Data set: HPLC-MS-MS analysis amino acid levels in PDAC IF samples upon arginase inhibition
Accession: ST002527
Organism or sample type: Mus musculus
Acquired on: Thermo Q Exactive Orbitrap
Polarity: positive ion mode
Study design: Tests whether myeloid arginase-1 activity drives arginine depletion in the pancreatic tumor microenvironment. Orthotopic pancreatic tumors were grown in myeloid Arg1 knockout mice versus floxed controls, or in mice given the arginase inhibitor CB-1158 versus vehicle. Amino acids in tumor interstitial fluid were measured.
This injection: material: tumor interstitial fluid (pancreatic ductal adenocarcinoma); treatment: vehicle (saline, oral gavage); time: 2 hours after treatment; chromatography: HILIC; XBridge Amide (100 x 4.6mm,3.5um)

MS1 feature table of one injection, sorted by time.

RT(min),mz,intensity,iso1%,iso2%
6.38,331.9881,7.1e4,-,-
6.38,140.0129,6.7e4,-,-
6.38,233.0781,6.3e4,-,-
6.38,231.0672,6.0e4,-,-
6.38,97.9912,5.8e4,-,-
6.38,321.1304,5.8e4,-,-
6.38,217.1043,5.7e4,-,-
6.38,120.5420,5.7e4,-,-
6.38,78.0662,4.8e4,-,-
6.38,196.9924,4.6e4,-,-
6.38,89.0686,4.3e4,-,-
6.38,198.2089,3.9e4,-,-
6.40,203.0623,8.4e5,10,13
6.40,148.9610,7.0e5,-,-
6.40,159.0074,6.0e5,-,-
6.40,260.0664,5.4e5,-,-
6.40,170.1287,4.0e5,9,-
6.40,132.9871,2.8e5,-,-
6.40,255.9770,1.3e5,-,-
6.40,240.0031,1.2e5,-,-
6.40,314.2796,1.1e5,-,-
6.40,166.9331,1.1e5,-,-
6.40,255.0278,1.1e5,-,-
6.40,244.0888,1.1e5,-,-
6.40,279.0722,1.1e5,-,-
6.40,147.1622,8.9e4,-,-
6.40,263.0949,5.9e4,-,-
6.40,150.9592,5.8e4,-,-
6.40,247.0348,5.7e4,-,-
6.40,218.0067,5.6e4,-,-
6.40,321.0590,5.4e4,-,-
6.40,160.1806,4.9e4,-,-
6.40,319.0707,4.7e4,-,-
6.40,259.0710,4.5e4,-,-
6.40,257.0247,4.4e4,-,-
6.40,284.9792,4.4e4,-,-
6.40,223.0328,4.3e4,-,-
6.40,378.2394,4.1e4,-,-
6.40,75.0916,3.7e4,-,-
6.42,164.9350,7.8e5,-,-
6.42,218.0446,2.1e5,-,-
6.42,298.1410,1.6e5,-,-
6.42,225.0829,1.2e5,-,-
6.42,282.1673,8.5e4,-,-
6.42,195.1491,5.5e4,-,-
6.42,89.1072,5.3e4,-,-
6.45,218.1749,3.9e5,11,-
6.45,320.1810,1.1e5,-,-
6.45,214.1547,8.6e4,-,-
6.45,277.1045,7.8e4,-,-
6.45,156.1018,7.5e4,-,-
6.45,177.0182,5.6e4,-,-
6.45,201.0312,5.5e4,-,-
6.45,190.0497,5.4e4,-,-
6.45,162.0548,4.6e4,-,-
6.45,251.1023,4.4e4,-,-
6.45,437.1781,4.2e4,-,-
6.45,225.1343,3.6e4,-,-
6.45,251.9192,3.3e4,-,-
6.47,256.9845,2.3e5,-,-
6.47,248.1696,2.2e5,-,-
6.47,241.0111,1.7e5,-,-
6.47,184.1806,1.3e5,-,-
6.47,265.9735,1.1e5,-,-
6.47,192.2308,8.0e4,-,-
6.47,452.3584,8.0e4,-,-
6.47,202.0671,6.4e4,-,-
6.47,186.8281,5.2e4,-,-
6.47,225.0332,4.8e4,-,-
6.47,73.0760,4.7e4,-,-
6.47,169.0582,4.2e4,-,-
6.47,316.9962,3.6e4,-,-
6.49,249.9998,7.4e4,-,-
6.49,138.0912,5.3e4,-,-
6.49,306.9498,4.7e4,-,-
6.49,188.8253,4.4e4,-,-
6.49,341.1561,4.3e4,-,-
6.49,151.0614,4.2e4,-,-
6.49,202.9939,3.8e4,-,-
6.49,234.9612,3.5e4,-,-
6.49,322.9236,3.3e4,-,-
6.49,170.1538,3.2e4,-,-
6.52,84.0807,2.2e5,-,-
6.52,304.2114,1.2e5,-,-
6.52,180.1380,9.2e4,-,-
6.52,258.1697,7.1e4,-,-
6.52,83.0629,5.2e4,-,-
6.52,156.1382,3.3e4,-,-
6.54,160.1330,3.2e5,-,-
6.54,206.1148,3.0e5,-,-
6.54,158.1650,2.0e5,-,-
6.54,339.0169,1.9e5,-,-
6.54,181.0216,1.0e5,-,-
6.54,286.2484,7.1e4,-,-
6.54,359.2283,5.2e4,-,-
6.54,454.3423,4.9e4,-,-
6.54,214.9627,4.7e4,-,-
6.54,302.1706,4.5e4,-,-
6.54,255.9893,4.2e4,-,-
6.54,189.0883,4.0e4,-,-
6.54,267.9803,3.9e4,-,-
6.54,114.1277,3.4e4,-,-
6.54,96.0555,3.3e4,-,-
6.54,88.1120,3.2e4,-,-
6.57,122.0811,9.1e5,-,-
6.57,199.0388,8.7e5,-,-
6.57,199.0010,7.8e5,-,-
6.57,199.9990,3.5e5,-,-
6.57,297.9906,2.5e5,12,-
6.57,158.0123,1.9e5,-,-
6.57,191.0224,1.8e5,-,-
6.57,232.0489,1.7e5,-,-
6.57,175.0450,8.8e4,-,-
6.57,338.9662,8.8e4,-,-
6.57,257.2333,7.9e4,-,-
6.57,259.0598,7.5e4,-,-
6.57,137.9434,6.4e4,-,-
6.57,191.0079,6.3e4,-,-
6.57,206.9818,5.0e4,-,-
6.57,188.1755,4.7e4,-,-
6.57,244.0706,4.7e4,-,-
6.57,358.0114,4.6e4,-,-
6.57,337.1452,4.0e4,-,-
6.59,196.9522,5.7e5,-,-
6.59,294.9289,5.1e5,7,19
6.59,183.0613,3.1e5,-,-
6.59,200.9964,2.9e5,-,-
6.59,234.9169,2.3e5,-,-
6.59,240.0653,2.0e5,-,-
6.59,218.0334,1.7e5,-,-
6.59,122.9643,1.3e5,-,-
6.59,354.9408,1.2e5,-,-
6.59,115.0501,1.1e5,-,-
6.59,226.1910,9.6e4,-,-
6.59,436.9436,6.6e4,-,-
6.59,251.0436,6.5e4,-,-
6.59,179.1311,4.5e4,-,-
6.59,270.8846,4.3e4,-,-
6.59,204.0156,4.1e4,-,-
6.59,101.1073,3.4e4,-,-
6.59,452.9177,3.2e4,-,-
6.62,215.2228,7.9e5,11,-
6.62,278.9552,7.7e5,6,7
6.62,138.9382,4.7e5,-,-
6.62,223.2730,1.6e5,-,-
6.62,316.1609,1.4e5,-,-
6.62,376.9317,1.4e5,-,-
6.62,206.0271,1.2e5,-,-
6.62,94.9295,1.1e5,-,-
6.62,280.1538,8.5e4,-,-
6.62,256.9733,8.1e4,-,-
6.62,182.0257,7.8e4,-,-
6.62,139.9145,7.6e4,-,-
6.62,158.9958,6.4e4,-,-
6.62,104.1069,5.9e4,-,-
6.62,434.3117,5.2e4,-,-
6.62,146.1713,5.1e4,-,-
6.62,137.1887,4.6e4,-,-
6.62,338.9762,4.4e4,-,-
6.62,141.1021,4.4e4,-,-
6.62,241.9719,3.8e4,-,-
6.62,227.2227,3.8e4,-,-
6.62,319.9816,3.4e4,-,-
6.62,166.9506,3.3e4,-,-
6.62,229.1407,3.2e4,-,-
6.64,161.0320,5.2e5,-,-
6.64,232.2017,3.4e5,-,-
6.64,112.1120,1.6e5,-,-
6.64,78.9556,9.7e4,-,-
6.64,160.9012,8.5e4,-,-
6.64,258.1082,7.3e4,-,-
6.64,140.1078,6.6e4,-,-
6.64,236.9150,6.6e4,-,-
6.64,127.1228,4.8e4,-,-
6.64,176.8752,4.3e4,-,-
6.64,132.0768,3.7e4,-,-
6.64,123.9407,3.4e4,-,-
6.66,211.2730,9.2e5,8,-
6.66,218.9430,7.3e5,6,13
6.66,202.9691,5.8e5,-,-
6.66,180.9782,3.1e5,-,-
6.66,201.0649,2.6e5,-,-
6.66,184.0636,1.9e5,-,-
6.66,185.0910,1.9e5,-,-
6.66,210.2667,1.4e5,-,-
6.66,226.0820,1.1e5,-,-
6.66,204.2201,1.0e5,-,-
6.66,316.9196,1.0e5,-,-
6.66,284.9720,9.5e4,-,-
6.66,222.0192,8.2e4,-,-
6.66,205.0639,8.0e4,-,-
6.66,378.0702,7.8e4,-,-
6.66,227.9700,6.6e4,-,-
6.66,379.9930,6.4e4,-,-
6.66,245.0422,6.0e4,-,-
6.66,221.1620,6.0e4,-,-
6.66,161.9926,4.8e4,-,-
6.66,213.1594,4.8e4,-,-
6.66,227.0692,4.6e4,-,-
6.66,180.9870,4.1e4,-,-
6.66,144.9274,4.1e4,-,-
6.66,179.0039,3.9e4,-,-
6.66,157.1699,3.5e4,-,-
6.66,139.0865,3.2e4,-,-
6.69,196.9834,4.0e5,-,-
6.69,163.1090,3.7e5,-,-
6.69,212.9572,2.4e5,-,-
6.69,120.1033,2.1e5,-,-
6.69,284.1255,1.7e5,-,-
6.69,276.0400,1.4e5,-,-
6.69,181.0099,1.4e5,-,-
6.69,235.0136,8.8e4,-,-
6.69,124.0239,6.2e4,-,-
6.69,76.0757,5.0e4,-,-
6.71,146.0187,3.8e5,-,-
6.71,262.9818,3.1e5,-,-
6.71,186.9952,2.8e5,-,-
6.71,360.9578,1.8e5,-,-
6.71,311.0397,1.8e5,-,-
6.71,268.1516,1.7e5,-,-
6.71,173.1167,1.3e5,-,-
6.71,300.9458,1.2e5,-,-
6.71,175.9988,1.1e5,-,-
6.71,177.0745,9.8e4,-,-
6.71,180.0417,9.6e4,-,-
6.71,344.9834,7.3e4,-,-
6.71,247.0037,6.4e4,-,-
6.71,295.0344,6.3e4,-,-
6.71,166.0543,5.7e4,-,-
6.71,420.9691,5.5e4,-,-
6.71,243.9440,4.9e4,-,-
6.71,180.0323,4.8e4,-,-
6.74,114.8927,4.7e5,-,-
6.74,154.0721,3.4e5,-,-
6.74,206.0772,2.8e5,-,-
6.74,115.0631,2.5e5,-,-
6.74,225.0717,2.4e5,-,-
6.74,129.1021,2.2e5,-,-
6.74,167.0484,2.2e5,-,-
6.74,242.0525,2.0e5,-,-
6.74,184.0453,1.7e5,-,-
6.74,260.0440,1.7e5,-,-
6.74,166.0513,1.5e5,-,-
6.74,188.1280,1.0e5,-,-
6.74,86.0712,9.7e4,-,-
6.74,300.1659,9.6e4,-,-
6.74,178.0723,8.8e4,-,-
6.74,224.0876,8.6e4,-,-
6.74,295.0658,7.5e4,-,-
6.74,164.0680,6.9e4,-,-
6.74,170.8541,6.8e4,-,-
6.74,240.9994,6.6e4,-,-
6.74,490.2852,6.0e4,-,-
6.74,148.0424,5.9e4,-,-
6.74,116.8907,5.8e4,-,-
6.74,172.8514,4.9e4,-,-
6.74,377.1443,4.5e4,-,-
6.74,208.0747,4.3e4,-,-
6.74,282.0131,4.3e4,-,-
6.74,202.0560,4.0e4,-,-
6.74,137.9481,3.7e4,-,-
6.74,139.9878,3.5e4,-,-
6.76,96.9217,9.5e5,-,-
6.76,117.1134,9.2e5,-,-
6.76,124.0868,8.7e5,6,-
6.76,345.2488,7.6e5,-,-
6.76,101.0709,5.3e5,-,-
6.76,80.9478,3.4e5,-,-
6.76,155.0870,3.2e5,-,-
6.76,273.0839,2.6e5,-,-
6.76,98.9187,2.6e5,-,-
6.76,213.9341,2.4e5,-,-
6.76,446.2588,2.4e5,-,-
6.76,126.0661,2.1e5,-,-
6.76,111.0916,2.0e5,-,-
6.76,451.2140,1.9e5,-,-
6.76,197.9603,1.7e5,-,-
6.76,242.1131,1.5e5,-,-
6.76,230.9162,1.1e5,-,-
6.76,82.9448,1.1e5,-,-
6.76,137.0528,9.7e4,-,-
6.76,274.1644,9.6e4,-,-
6.76,189.8898,9.3e4,-,-
6.76,238.9870,8.8e4,-,-
6.76,196.0959,7.6e4,-,-
6.76,170.1173,7.3e4,-,-
6.76,323.0395,7.2e4,-,-
6.76,216.9397,7.2e4,-,-
6.76,215.9314,7.1e4,-,-
6.76,114.1275,6.8e4,-,-
6.76,121.9743,6.4e4,-,-
6.76,254.9605,6.4e4,-,-
6.76,261.1307,5.5e4,-,-
6.76,114.0719,5.4e4,-,-
6.76,154.0861,5.1e4,-,-
6.76,123.0915,4.4e4,-,-
6.76,138.1277,4.3e4,-,-
6.76,154.8802,4.3e4,-,-
6.76,178.1228,4.2e4,-,-
6.76,305.1567,4.0e4,-,-
6.76,161.1644,3.6e4,-,-
6.76,248.1632,3.6e4,-,-
6.76,183.1490,3.2e4,-,-
6.79,100.1120,8.2e5,6,-
6.79,194.1173,8.1e5,-,-
6.79,166.0722,4.1e5,10,-
6.79,209.9868,2.8e5,-,-
6.79,156.9837,2.7e5,-,-
6.79,266.1383,1.3e5,-,-
6.79,214.9424,1.1e5,-,-
6.79,210.1333,8.1e4,-,-
6.79,199.1438,7.6e4,-,-
6.79,137.1067,7.5e4,-,-
6.79,232.9134,7.4e4,-,-
6.79,158.9807,7.4e4,-,-
6.79,162.1121,4.2e4,-,-
6.79,191.8869,4.1e4,-,-
6.79,207.1237,4.1e4,-,-
6.79,216.0207,3.6e4,-,-
6.81,198.0103,5.6e5,5,29
6.81,240.1015,3.7e5,14,-
6.81,211.9839,1.6e5,-,-
6.81,402.2324,1.4e5,-,-
6.81,168.9604,1.2e5,-,-
6.81,150.1055,1.2e5,-,-
6.81,146.1173,9.4e4,-,-
6.81,170.9575,8.5e4,-,-
6.81,298.1140,7.9e4,-,-
6.81,263.1386,6.2e4,-,-
6.81,218.0819,5.4e4,-,-
6.81,182.0478,5.2e4,-,-
6.81,304.2993,4.7e4,-,-
6.81,191.1322,4.1e4,-,-
6.83,113.1072,2.8e5,-,-
6.83,150.1062,1.6e5,-,-
6.83,181.0524,4.7e4,-,-
6.83,150.0442,4.6e4,-,-
6.83,196.0059,4.0e4,-,-
6.86,244.1540,1.4e5,-,-
6.86,150.1186,1.4e5,10,73
6.88,116.1069,4.1e5,-,-
6.88,358.2063,9.4e4,-,-
6.88,151.1094,7.0e4,-,-
6.88,259.1035,4.0e4,-,-
6.91,228.0976,3.0e5,11,-
6.91,150.1073,1.5e5,-,-
6.91,155.1178,3.8e4,-,-
6.94,112.0504,6.7e5,4,-
6.94,232.1445,9.4e4,-,-
6.94,411.1170,6.6e4,-,-
6.94,271.0741,3.4e4,-,-
6.97,336.0525,1.7e5,-,-
6.97,173.0807,1.5e5,-,-
6.97,314.1803,9.7e4,-,-
6.97,116.1432,4.1e4,-,-
6.99,338.0495,3.1e5,-,-
6.99,177.0433,2.4e5,-,-
6.99,179.0403,2.2e5,-,-
6.99,340.0464,1.9e5,-,-
6.99,285.0465,1.2e5,-,-
6.99,342.0436,7.2e4,-,-
6.99,233.1521,7.1e4,-,-
6.99,287.0436,6.9e4,-,-
6.99,283.0495,6.8e4,-,-
6.99,146.0268,4.9e4,-,-
6.99,204.1228,4.5e4,-,-
6.99,102.1276,3.8e4,-,-
7.01,158.0810,2.7e5,-,-
7.01,135.0665,1.7e5,-,-
7.01,173.0918,1.3e5,-,-
7.01,171.0762,1.2e5,-,-
7.01,120.0686,1.2e5,-,-
7.01,364.1956,9.8e4,-,-
7.04,130.0498,7.4e5,6,-
7.04,144.0653,3.7e5,7,-
7.04,147.0761,2.7e5,-,-
7.04,159.0762,1.6e5,-,-
7.04,148.0603,1.0e5,-,-
7.04,201.1117,9.7e4,-,-
7.04,159.0510,4.7e4,-,-
7.04,167.0815,3.6e4,-,-
7.06,270.1542,1.8e5,-,-
7.06,190.1070,1.5e5,-,-
7.06,222.0967,9.6e4,-,-
7.06,253.1279,8.5e4,-,-
7.06,204.0865,8.5e4,-,-
7.06,172.0966,8.3e4,-,-
7.06,415.2104,7.2e4,-,-
7.06,156.1017,4.1e4,-,-
7.06,162.0758,3.8e4,-,-
7.09,74.0964,5.9e5,-,-
7.09,276.1801,5.2e5,13,-
7.09,185.1643,2.5e5,-,-
7.09,138.0428,1.9e5,-,-
7.09,60.0639,1.8e5,-,-
7.09,275.1097,1.6e5,-,-
7.09,219.0792,1.2e5,-,-
7.09,169.0606,1.0e5,-,-
7.09,130.0611,9.8e4,-,-
7.09,126.0661,7.0e4,-,-
